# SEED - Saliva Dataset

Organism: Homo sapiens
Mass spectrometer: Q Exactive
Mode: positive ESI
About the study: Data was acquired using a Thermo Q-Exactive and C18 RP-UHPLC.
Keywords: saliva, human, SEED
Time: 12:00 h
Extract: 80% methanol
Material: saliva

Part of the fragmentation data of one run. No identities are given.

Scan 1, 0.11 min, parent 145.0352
mz,intensity
56.9652,4
84.9598,100
97.0077,6
102.9702,26
120.9808,15
121.9661,5
122.0192,66

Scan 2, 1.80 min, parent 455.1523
mz,intensity
70.0654,72
130.0495,10
147.0762,9
213.1239,9
455.1527,100

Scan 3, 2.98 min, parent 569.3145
mz,intensity
60.7414,3
61.2267,2
62.4725,2
70.0654,15
80.7481,2
102.1589,3
340.3393,3
569.3149,100

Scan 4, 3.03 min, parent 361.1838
mz,intensity
72.0814,6
86.0966,8
137.0594,6
163.0755,13
211.7885,6
288.7926,6
361.1834,100

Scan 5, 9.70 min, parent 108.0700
mz,intensity
66.0340,7
67.0297,5
67.0420,17
68.0497,10
81.0575,8
93.0445,7
108.0682,100

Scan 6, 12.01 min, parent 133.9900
mz,intensity
51.9405,5
60.9580,4
64.9276,9
72.9373,3
80.9955,3
84.9598,13
89.0020,33
90.0007,100
90.0196,17
91.0005,33
98.0072,31
99.0060,82
100.0058,26
101.0111,16
102.0099,9
102.9482,3
108.0111,6
109.0111,4
113.0167,3
113.9636,5
117.9595,10
118.9597,5
119.9574,23
120.9576,7
120.9661,5
121.9566,6
121.9661,14
123.9644,12

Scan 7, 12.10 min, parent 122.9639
mz,intensity
56.9652,31
70.0128,17
79.0180,100
88.0231,35

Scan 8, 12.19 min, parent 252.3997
mz,intensity
72.9373,7
84.9381,6
84.9597,5
90.9476,6
102.9479,10
113.9637,77
131.9742,37
137.9644,5
139.9879,5
141.9590,39
148.9778,6
149.9851,6
155.9748,51
159.9693,45
178.9911,9
202.8729,5
203.8817,20
219.8759,33
220.8841,100
221.8909,8
226.9286,5
228.9237,38
232.9159,5
242.8920,18
243.8999,40
246.9308,7
247.8805,5
249.8978,10
